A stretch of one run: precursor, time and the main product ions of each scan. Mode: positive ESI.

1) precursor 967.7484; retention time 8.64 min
x = [339.2213, 357.2310, 358.2360, 375.2433, 639.4875, 640.4907, 667.4820, 668.4841, 669.4909]
i = [15, 50, 10, 15, 30, 11, 100, 39, 8]

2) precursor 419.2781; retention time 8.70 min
x = [137.0600, 138.0637, 155.0073, 163.0768, 165.0919, 177.0927, 189.0919, 191.1042, 203.1067, 207.1035, 217.1203, 417.3387, 419.2774]
i = [100, 11, 3, 3, 8, 9, 5, 5, 5, 8, 5, 3, 19]

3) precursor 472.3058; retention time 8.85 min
x = [132.0453, 134.0603, 160.0383, 178.0490, 179.0543, 196.0606, 197.0594, 238.0736, 316.2998, 354.2454, 372.2535, 472.3098]
i = [5, 4, 12, 31, 5, 100, 7, 6, 4, 3, 15, 15]

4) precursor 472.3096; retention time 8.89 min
x = [134.0588, 153.0392, 160.0416, 178.0502, 179.0557, 192.0643, 196.0224, 196.0618, 197.0622, 220.0622, 238.0708, 354.2374, 372.2537, 373.2551, 454.2958, 470.3309, 472.3037]
i = [6, 3, 16, 42, 5, 4, 4, 100, 9, 9, 4, 4, 12, 4, 5, 3, 15]

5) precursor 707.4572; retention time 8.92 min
x = [109.1020, 124.0095, 162.1396, 183.1128, 209.1487, 223.1235, 223.9207, 261.2120, 323.1150, 324.1032, 333.2168, 335.2402, 369.1935, 373.2317, 436.1944, 486.3978, 550.2848, 617.1759, 622.0186, 645.4010, 649.4099, 649.4500, 705.4288, 707.4570]
i = [8, 5, 5, 6, 8, 5, 5, 6, 6, 5, 5, 5, 6, 6, 5, 7, 5, 5, 5, 5, 5, 7, 6, 100]

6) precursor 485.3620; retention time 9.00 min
x = [187.0787, 321.2779, 322.2794, 355.2151, 485.3600]
i = [1, 39, 12, 1, 100]

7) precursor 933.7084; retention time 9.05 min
x = [337.2054, 355.2156, 356.2185, 373.2264, 635.4548, 636.4578, 637.4606]
i = [7, 29, 5, 10, 100, 36, 8]

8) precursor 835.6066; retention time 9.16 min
x = [373.2350, 374.2382, 484.3518, 485.3593, 486.3639, 487.3659]
i = [47, 9, 40, 100, 30, 4]

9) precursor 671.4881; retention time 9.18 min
x = [125.0206, 321.2403, 355.2097, 373.2343, 374.2375, 375.2353, 463.2789]
i = [6, 23, 5, 100, 24, 5, 3]

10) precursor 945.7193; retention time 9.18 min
x = [268.9726, 321.2443, 321.2751, 322.2424, 483.3545, 484.3522, 485.3575, 486.3509]
i = [3, 12, 7, 5, 8, 100, 44, 11]

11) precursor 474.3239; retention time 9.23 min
x = [132.0466, 134.0602, 153.0414, 160.0375, 161.0420, 178.0491, 179.0553, 196.0605, 197.0620]
i = [4, 7, 6, 12, 3, 59, 5, 100, 9]

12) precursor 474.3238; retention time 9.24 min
x = [132.0450, 134.0601, 153.0434, 160.0388, 178.0490, 179.0509, 196.0597, 197.0641]
i = [5, 11, 5, 13, 67, 7, 100, 12]

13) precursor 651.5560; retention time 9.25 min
x = [105.0738, 131.0883, 138.0535, 155.1111, 163.0388, 165.0558, 175.1136, 175.1535, 177.0548, 204.0886, 207.1433, 217.1063, 233.1641, 262.9121, 265.1537, 273.1163, 296.1544, 315.0780, 317.2510, 323.2384, 334.7878, 337.1454, 337.2000, 337.2698, 338.2711, 339.2173, 355.2103, 361.1361, 373.2150, 427.3694, 477.2213, 484.0819, 582.3040, 589.4475, 622.0305, 637.3014]
i = [4, 3, 7, 3, 9, 10, 3, 7, 4, 5, 6, 4, 4, 3, 3, 3, 3, 5, 4, 4, 3, 3, 5, 100, 22, 3, 7, 3, 5, 4, 4, 4, 3, 3, 4, 3]

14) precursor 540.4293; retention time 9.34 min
x = [102.0875, 123.1159, 147.0443, 184.0754, 242.1408, 245.2255, 256.2668, 283.2582, 284.2624, 296.1316, 308.2145, 311.2872, 313.2664, 333.2409, 340.2527, 340.3202, 341.2631, 341.3278, 366.3370, 375.2126, 383.3501, 410.3240, 540.4267]
i = [7, 12, 3, 8, 3, 4, 4, 39, 10, 3, 4, 5, 3, 3, 3, 100, 3, 19, 7, 3, 4, 3, 13]

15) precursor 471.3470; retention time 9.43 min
x = [95.0915, 100.0755, 107.0882, 135.1211, 136.1199, 145.1422, 149.1341, 151.0764, 154.0793, 160.0324, 169.1015, 173.0526, 177.0348, 178.0487, 194.0496, 196.0661, 213.0874, 236.8819, 245.1950, 247.1692, 267.1165, 279.2488, 291.1912, 321.2747, 322.2727, 356.3216, 373.2910, 389.0804, 469.2990, 469.3292, 471.3409]
i = [1, 2, 1, 1, 1, 1, 1, 2, 1, 1, 1, 1, 1, 1, 1, 1, 1, 1, 1, 1, 1, 1, 1, 16, 4, 1, 1, 1, 1, 2, 100]

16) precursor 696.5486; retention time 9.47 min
x = [189.1208, 198.1264, 358.2610, 358.7629, 359.2638, 361.2689, 362.2729, 377.2346]
i = [20, 24, 79, 37, 10, 100, 10, 8]

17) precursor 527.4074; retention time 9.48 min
x = [95.0858, 97.1016, 98.9749, 116.9850, 123.1151, 134.9948, 149.1311, 189.1208, 190.1240, 198.1257, 321.2762, 335.2209, 336.2297, 358.2602, 358.7626, 359.2625, 377.2343, 378.2357]
i = [6, 4, 25, 7, 4, 6, 4, 100, 5, 86, 8, 10, 4, 50, 27, 10, 43, 13]

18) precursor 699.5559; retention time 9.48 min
x = [189.1208, 198.1264, 358.2612, 358.7628, 359.2643, 361.2686, 362.2720, 363.2763]
i = [6, 9, 23, 13, 5, 100, 23, 3]

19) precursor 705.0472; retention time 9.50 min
x = [98.9759, 123.1159, 135.1172, 163.1459, 189.1208, 198.1277, 241.0368, 263.2362, 303.2644, 311.1105, 321.2752, 322.2819, 335.2214, 358.2621, 358.7630, 359.2654, 361.2689, 362.2724, 363.2762, 364.2784, 365.1370, 365.2457, 365.7506, 366.2583, 366.7626, 367.2805, 368.2796, 377.2343, 378.2385, 393.2029, 394.2089, 395.2037, 396.2118, 397.2023, 398.2123, 703.4080]
i = [5, 7, 6, 4, 38, 44, 5, 5, 5, 5, 22, 6, 4, 100, 44, 11, 35, 37, 18, 5, 5, 6, 4, 9, 5, 78, 18, 37, 7, 21, 7, 24, 7, 10, 5, 4]

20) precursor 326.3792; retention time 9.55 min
x = [107.0827, 117.9568, 163.0609, 165.1656, 168.9954, 181.0822, 186.2216, 187.1820, 187.2283, 192.1369, 193.0437, 212.8562, 217.8883, 220.8869, 230.0493, 231.8744, 235.9059, 242.0148, 245.1079, 273.0410, 280.0687, 284.1313, 288.0510, 321.1410]
i = [10, 9, 9, 9, 8, 10, 100, 9, 24, 9, 10, 9, 11, 9, 9, 9, 10, 8, 9, 8, 10, 8, 9, 15]

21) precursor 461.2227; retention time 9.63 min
x = [109.1002, 137.0941, 149.0966, 150.0993, 151.0711, 164.0789, 165.0898, 166.0959, 185.0061, 187.0288, 189.0029, 190.9992, 195.0684, 203.0182, 205.1206, 217.0365, 217.1206, 253.0718, 277.0684, 280.0568, 281.0617, 309.1292, 311.1307, 311.1526, 321.1504, 327.1561, 404.2806, 426.3489, 427.3502, 444.3603, 461.2160]
i = [4, 6, 4, 3, 4, 5, 100, 3, 6, 3, 10, 4, 4, 3, 8, 4, 5, 4, 6, 5, 3, 4, 4, 4, 3, 4, 5, 6, 3, 5, 11]

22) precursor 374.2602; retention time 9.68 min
x = [95.0834, 107.0841, 109.1002, 121.1031, 131.0009, 132.0017, 133.1013, 135.1153, 149.0120, 167.0196, 223.0483, 245.2278, 263.2364, 319.1913, 320.1908, 337.2017, 337.2539, 338.2045, 355.2158]
i = [9, 6, 7, 4, 15, 3, 4, 5, 14, 7, 3, 4, 4, 39, 5, 100, 3, 14, 6]

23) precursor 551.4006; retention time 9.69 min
x = [95.0853, 121.0990, 123.1160, 130.9999, 135.1147, 149.0109, 149.1302, 161.1324, 163.1454, 167.0229, 175.1482, 197.1183, 206.1225, 223.0490, 243.1407, 245.2267, 263.2345, 319.1917, 320.1952, 335.1663, 337.2012, 337.2691, 338.2050, 338.2792, 339.2046, 355.2139, 356.2110, 360.2185, 369.3320, 374.2562, 374.7544, 393.2332, 394.2281, 397.2194]
i = [8, 4, 7, 21, 3, 29, 4, 3, 5, 13, 3, 21, 5, 4, 7, 3, 18, 22, 5, 4, 100, 11, 19, 4, 5, 8, 3, 3, 5, 14, 6, 9, 5, 3]

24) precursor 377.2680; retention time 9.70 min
x = [94.0703, 105.0718, 107.0752, 119.0820, 120.0841, 124.9926, 130.9999, 136.0389, 138.1382, 145.0729, 146.9970, 147.1176, 149.0102, 150.0184, 153.0456, 157.0150, 166.0475, 167.0235, 175.0006, 175.1434, 178.9914, 209.0810, 239.0903, 247.1041, 319.1328, 319.1897, 320.1953, 321.1931, 322.2006, 337.2016, 338.2071, 339.1981, 341.1931, 355.2045, 375.2460, 377.2628]
i = [4, 4, 7, 11, 5, 4, 23, 6, 5, 4, 5, 5, 16, 8, 4, 6, 4, 11, 4, 4, 4, 5, 4, 4, 4, 26, 17, 7, 4, 70, 39, 10, 11, 5, 5, 100]

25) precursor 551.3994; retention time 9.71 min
x = [123.1175, 130.9998, 133.1030, 135.1169, 137.1322, 149.0096, 153.1306, 167.0198, 197.1189, 206.1244, 223.0474, 243.1344, 245.2245, 263.2348, 264.2372, 319.1903, 320.1926, 337.2023, 337.2749, 338.2054, 355.2150, 374.2509, 374.7605, 393.2227, 394.2295]
i = [5, 21, 4, 3, 4, 21, 3, 14, 27, 5, 5, 4, 7, 13, 5, 28, 8, 100, 10, 17, 7, 14, 8, 11, 4]

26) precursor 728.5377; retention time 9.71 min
x = [197.1171, 243.1416, 263.2327, 319.1920, 337.1997, 337.2696, 338.2056, 374.2542, 374.7573, 375.2500, 377.2618, 378.2660, 393.2250]
i = [10, 6, 4, 5, 15, 3, 3, 34, 16, 13, 100, 12, 3]

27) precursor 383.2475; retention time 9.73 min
x = [93.0682, 105.0700, 107.0836, 109.0977, 116.9857, 118.9771, 121.1025, 123.1079, 130.9998, 133.0966, 139.0055, 141.0013, 147.1192, 149.0151, 156.9913, 160.1040, 165.0055, 169.0235, 171.0298, 173.0121, 173.1046, 173.1286, 181.0439, 183.0015, 189.0004, 190.9962, 199.0072, 201.0012, 243.0104, 257.0338, 333.1548, 335.1641, 336.1695, 337.1974, 351.1573, 381.3204]
i = [32, 88, 43, 50, 53, 32, 58, 32, 40, 41, 36, 38, 33, 42, 29, 43, 34, 35, 30, 35, 33, 40, 37, 29, 32, 35, 33, 37, 100, 49, 83, 45, 39, 34, 38, 35]

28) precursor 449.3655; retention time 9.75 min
x = [123.0817, 123.1162, 135.0780, 151.0737, 152.0778, 164.0789, 165.0906, 177.0893, 178.0926, 184.9455, 187.1116, 189.0917, 191.1044, 192.1109, 203.1062, 205.1178, 206.1219, 217.1206, 231.1360, 289.2098, 363.1618, 431.3522]
i = [4, 6, 5, 100, 11, 6, 19, 33, 5, 7, 4, 8, 60, 4, 4, 33, 5, 7, 6, 3, 3, 3]

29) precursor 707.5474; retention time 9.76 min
x = [184.0739, 317.1708, 349.1924, 353.1593, 353.2606, 354.2690, 375.1891, 375.2454, 376.2496, 377.2607]
i = [3, 4, 3, 3, 12, 6, 6, 100, 26, 34]

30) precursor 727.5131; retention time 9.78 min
x = [375.2464, 376.2502, 377.2622]
i = [100, 20, 13]

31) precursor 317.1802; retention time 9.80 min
x = [91.0517, 95.0845, 109.1001, 110.9731, 123.0468, 128.9903, 146.9962, 149.1306, 155.0403, 161.1322, 165.0049, 179.0218, 183.0361, 197.0424, 217.0666, 227.0889, 231.0968, 237.1072, 241.1122, 242.1032, 243.1641, 245.1090, 246.0768, 257.0872, 259.1217, 262.1059, 265.1075, 267.1277, 267.1653, 269.1478, 271.1132, 273.1174, 277.1795, 290.1487, 297.1118, 298.2065]
i = [13, 100, 60, 19, 14, 17, 32, 16, 35, 19, 13, 14, 15, 18, 16, 18, 16, 15, 13, 13, 15, 22, 16, 13, 16, 13, 13, 21, 13, 14, 16, 14, 18, 13, 14, 15]

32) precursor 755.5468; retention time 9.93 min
x = [103.0350, 184.0683, 190.0760, 203.1053, 226.9674, 237.1606, 287.2531, 293.2400, 301.0716, 316.1292, 339.2504, 341.2344, 343.2620, 369.9588, 374.1907, 374.2942, 375.1330, 375.2459, 375.3003, 376.2489, 377.2535, 378.2227, 399.2543, 400.2495, 401.2599, 402.2170, 402.2653, 403.2765, 404.2838, 406.2726, 598.9467, 689.2495, 731.9506, 752.4545]
i = [4, 5, 4, 3, 3, 4, 4, 5, 4, 4, 3, 4, 8, 3, 5, 14, 3, 100, 9, 38, 8, 4, 11, 14, 22, 3, 8, 80, 13, 3, 4, 3, 4, 3]

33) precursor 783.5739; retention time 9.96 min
x = [343.2538, 401.2619, 402.2653, 403.2775, 404.2817, 405.2837]
i = [4, 13, 5, 100, 28, 4]

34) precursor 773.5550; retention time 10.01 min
x = [343.2504, 393.2555, 394.2582, 401.2667, 402.2590, 403.2774, 404.2802]
i = [4, 93, 20, 8, 3, 100, 30]

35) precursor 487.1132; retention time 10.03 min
x = [134.0942, 165.0891, 321.2708, 361.2356, 484.3393, 485.1057, 485.3532, 487.1064]
i = [3, 3, 5, 3, 3, 38, 100, 20]

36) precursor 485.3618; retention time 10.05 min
x = [117.0665, 137.0580, 147.1154, 149.1340, 175.1149, 202.8738, 207.1700, 217.1557, 219.2086, 221.0406, 223.1601, 225.0415, 225.0615, 225.1376, 227.0464, 228.9206, 229.0927, 287.9940, 321.2729, 331.0786, 341.2191, 349.2012, 356.3177, 381.1498, 403.2360, 412.7233, 483.2994]
i = [33, 29, 27, 42, 25, 25, 33, 25, 31, 25, 26, 43, 35, 25, 100, 27, 31, 25, 58, 25, 40, 44, 26, 25, 25, 25, 38]

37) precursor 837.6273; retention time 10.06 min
x = [375.2458, 376.2441, 484.3462, 485.2433, 485.3544, 486.3598, 487.2880, 487.3698]
i = [14, 7, 14, 5, 100, 25, 4, 8]

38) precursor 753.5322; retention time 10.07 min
x = [375.2472, 376.2509, 377.2530, 401.2631, 402.2660, 403.2782]
i = [77, 24, 4, 100, 34, 5]

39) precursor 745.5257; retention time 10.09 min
x = [125.0204, 375.2469, 376.2500, 377.2541, 393.2571, 394.2622]
i = [4, 100, 25, 4, 92, 22]

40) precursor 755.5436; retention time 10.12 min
x = [375.2463, 376.2513, 401.2626, 402.2654, 403.2765, 404.2834]
i = [100, 21, 15, 3, 48, 13]

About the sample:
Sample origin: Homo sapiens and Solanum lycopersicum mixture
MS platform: maXis
Study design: Benchmark dataset of defined mixtures of four extracts (NIST human serum, two human fecal samples, tomato seedling) at different ratios, run in triplicate. Three chromatographic conditions were run on a qTOF to test ordination methods.
Sample: extract: 70/30 methanol/water, SPE Oasis HLB; material: mixture of human serum (NIST SRM 1950), human fecal extracts and tomato seedling extract; serum percent: 20
Project: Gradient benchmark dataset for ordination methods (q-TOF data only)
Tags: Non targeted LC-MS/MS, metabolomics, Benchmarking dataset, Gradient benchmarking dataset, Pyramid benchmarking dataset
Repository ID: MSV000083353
